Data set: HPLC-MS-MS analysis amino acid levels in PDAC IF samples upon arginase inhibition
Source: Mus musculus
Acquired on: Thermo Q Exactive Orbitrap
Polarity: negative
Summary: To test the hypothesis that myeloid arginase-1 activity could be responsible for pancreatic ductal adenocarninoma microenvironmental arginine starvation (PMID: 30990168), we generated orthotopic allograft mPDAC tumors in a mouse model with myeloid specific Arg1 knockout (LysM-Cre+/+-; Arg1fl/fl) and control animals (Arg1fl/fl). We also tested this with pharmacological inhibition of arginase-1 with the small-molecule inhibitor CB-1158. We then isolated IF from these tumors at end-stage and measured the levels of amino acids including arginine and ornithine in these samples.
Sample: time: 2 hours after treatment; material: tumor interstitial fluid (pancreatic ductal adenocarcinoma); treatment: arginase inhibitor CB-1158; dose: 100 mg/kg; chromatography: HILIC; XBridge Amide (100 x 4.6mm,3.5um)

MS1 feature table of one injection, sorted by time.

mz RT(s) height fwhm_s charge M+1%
165.067 373 2.5e4 10 - -
206.082 374 8.6e5 7 1 9
369.229 374 7.9e5 7 1 21
405.206 374 2.6e5 7 - -
281.176 374 2.1e5 7 - -
216.110 374 1.7e5 7 - -
127.040 374 1.4e5 53 - -
193.051 374 1.3e5 9 - -
311.186 374 1.2e5 7 - -
293.176 374 1.0e5 11 - -
271.191 374 9.5e4 9 - -
203.129 374 9.1e4 9 - -
249.186 374 4.7e4 9 - -
242.007 374 3.4e4 11 - -
225.186 374 3.4e4 13 - -
287.089 376 5.2e5 9 1 13
290.063 376 1.9e5 7 - -
172.992 376 1.2e5 6 - -
188.986 376 8.9e4 7 - -
105.960 376 6.3e4 17 - -
156.984 376 5.7e4 11 - -
141.024 376 3.8e4 14 - -
298.070 376 3.6e4 7 - -
142.015 376 3.4e4 43 - -
138.056 376 3.2e4 19 - -
159.992 376 3.1e4 7 - -
157.062 376 2.8e4 20 - -
245.093 377 1.5e5 10 - -
118.030 377 1.2e5 55 - -
156.998 377 1.0e5 26 - -
274.020 377 7.1e4 6 - -
171.028 377 5.1e4 11 - -
91.051 377 4.3e4 162 - -
317.100 377 3.8e4 10 - -
112.999 377 3.4e4 20 - -
163.040 379 3.8e5 9 1 9
192.067 379 3.2e5 10 - -
165.056 379 2.3e5 16 - -
100.004 379 2.2e5 24 - -
112.986 379 2.0e5 65 - -
337.070 379 1.1e5 9 - -
174.041 379 9.6e4 23 - -
254.968 379 9.2e4 37 - -
138.093 379 7.6e4 57 - -
383.003 379 6.0e4 9 - -
210.018 379 5.6e4 14 - -
361.114 379 5.6e4 7 - -
374.993 379 5.3e4 17 - -
202.987 379 5.2e4 14 - -
236.971 379 5.1e4 54 - -
129.031 379 4.1e4 7 - -
257.042 379 4.1e4 6 - -
119.050 379 3.8e4 6 - -
218.999 379 3.6e4 14 - -
140.955 379 2.3e4 14 - -
83.025 380 7.1e5 16 - -
393.278 380 6.5e5 13 1 19
208.002 380 4.2e5 10 - -
173.005 380 3.1e5 14 - -
315.084 380 1.6e5 7 - -
183.007 380 1.4e5 11 1 21
175.001 380 1.3e5 19 - -
269.176 380 1.3e5 13 - -
250.982 380 1.1e5 10 - -
225.028 380 1.1e5 9 - -
323.045 380 8.6e4 7 - -
180.034 380 8.6e4 9 - -
144.030 380 7.5e4 23 - -
253.145 380 7.4e4 9 - -
267.160 380 5.9e4 13 - -
336.971 380 5.7e4 32 - -
255.090 380 5.6e4 7 - -
154.015 380 5.2e4 42 - -
169.027 380 5.0e4 7 - -
241.012 380 4.5e4 11 - -
146.986 380 4.3e4 17 - -
412.958 380 4.3e4 9 - -
149.969 380 3.7e4 9 - -
149.028 382 7.5e5 9 - -
154.045 382 2.9e5 10 - -
407.281 382 2.0e5 10 1 27
184.098 382 1.3e5 9 - -
196.994 382 8.2e4 11 - -
346.115 382 8.2e4 11 - -
231.077 382 7.2e4 7 - -
182.023 382 4.8e4 9 - -
352.946 382 4.4e4 13 - -
117.009 382 4.1e4 7 - -
119.025 382 3.9e4 89 - -
72.993 383 4.1e5 16 - -
208.935 383 3.7e5 19 - -
172.958 383 3.2e5 13 - -
71.050 383 3.0e5 10 - -
122.976 383 1.8e5 13 - -
305.088 383 1.5e5 11 - -
210.932 383 1.5e5 17 - -
209.999 383 1.2e5 10 - -
220.065 383 9.6e4 7 - -
232.925 383 8.5e4 11 - -
103.004 383 5.5e4 19 - -
393.265 383 4.8e4 7 - -
99.045 383 4.6e4 11 - -
209.934 383 3.6e4 11 - -
261.134 384 2.3e5 9 - -
120.038 384 1.9e5 414 - -
293.055 384 1.4e5 9 - -
309.171 384 1.3e5 10 - -
159.066 384 1.1e5 13 - -
377.114 384 9.8e4 6 - -
132.954 384 7.9e4 19 - -
286.912 384 6.7e4 13 - -
117.997 384 6.7e4 9 - -
119.046 384 6.7e4 9 - -
232.979 384 5.6e4 10 - -
243.027 384 5.1e4 17 - -
252.978 384 5.1e4 10 - -
171.874 384 3.6e4 11 - -
125.024 386 4.2e5 9 - -
225.044 386 1.8e5 11 - -
132.868 386 1.6e5 30 - -
143.071 386 1.4e5 26 - -
134.061 386 1.2e5 9 - -
161.082 386 9.7e4 17 - -
142.992 386 8.3e4 20 - -
345.094 386 7.7e4 6 - -
209.097 386 5.9e4 11 - -
261.044 386 5.9e4 7 - -
136.863 386 5.4e4 27 - -
293.070 386 4.9e4 7 - -
90.019 387 6.5e5 10 - -
352.068 387 2.4e5 10 - -
257.176 387 2.1e5 11 - -
160.941 387 2.0e5 10 - -
174.023 387 1.4e5 11 - -
146.965 387 1.3e5 9 - -
260.041 387 1.3e5 11 - -
203.093 387 1.1e5 10 - -
212.981 387 1.1e5 10 - -
84.009 387 9.5e4 26 - -
308.099 387 9.5e4 13 - -
182.997 387 7.1e4 10 - -
167.035 387 6.8e4 9 - -
162.939 387 6.7e4 13 - -
130.033 387 6.3e4 10 - -
92.975 387 5.3e4 7 - -
166.984 387 4.4e4 35 - -
143.992 387 4.3e4 23 - -
126.056 387 4.1e4 50 - -
232.046 387 3.5e4 17 - -
123.902 389 5.7e5 34 - -
309.083 389 5.4e5 10 1 12
124.988 389 4.6e5 16 1 9
200.020 389 3.5e5 19 - -
197.007 389 2.9e5 10 - -
169.012 389 2.8e5 16 - -
144.967 389 2.7e5 11 - -
184.986 389 2.5e5 14 - -
264.035 389 1.6e5 10 - -
160.041 389 1.4e5 9 - -
370.079 389 1.4e5 9 - -
244.998 389 1.2e5 14 - -
188.093 389 1.1e5 10 - -
156.030 389 9.2e4 32 - -
307.067 389 7.2e4 15 - -
127.004 389 6.5e4 25 - -
210.972 389 6.4e4 32 - -
102.056 389 6.3e4 183 - -
255.160 389 5.6e4 19 - -
112.004 389 5.6e4 19 - -
197.032 389 5.5e4 6 - -
323.099 389 5.5e4 9 - -
65.258 389 4.7e4 9 - -
180.088 389 4.6e4 43 - -
140.035 389 2.6e4 20 - -
83.014 390 3.6e5 19 - -
125.900 390 2.4e5 34 - -
172.025 390 1.4e5 27 - -
282.046 390 1.4e5 9 - -
177.023 390 1.2e5 9 - -
288.036 390 1.2e5 10 - -
116.935 390 9.1e4 27 - -
325.078 390 8.3e4 10 - -
226.871 390 7.8e4 7 - -
226.905 390 6.9e4 16 - -
174.099 390 6.6e4 56 - -
199.012 390 5.6e4 26 - -
140.984 390 4.7e4 17 - -
136.049 390 4.1e4 10 - -
178.030 390 3.8e4 14 - -
254.015 392 8.5e5 22 1 7
137.105 392 3.2e5 88 - -
383.047 392 2.3e5 13 - -
143.004 392 1.4e5 29 - -
229.012 392 1.4e5 20 - -
229.003 392 7.1e4 27 - -
209.099 392 6.9e4 23 - -
209.067 392 6.7e4 34 - -
226.957 392 6.4e4 9 - -
143.063 392 6.4e4 13 - -
142.952 392 5.8e4 15 - -
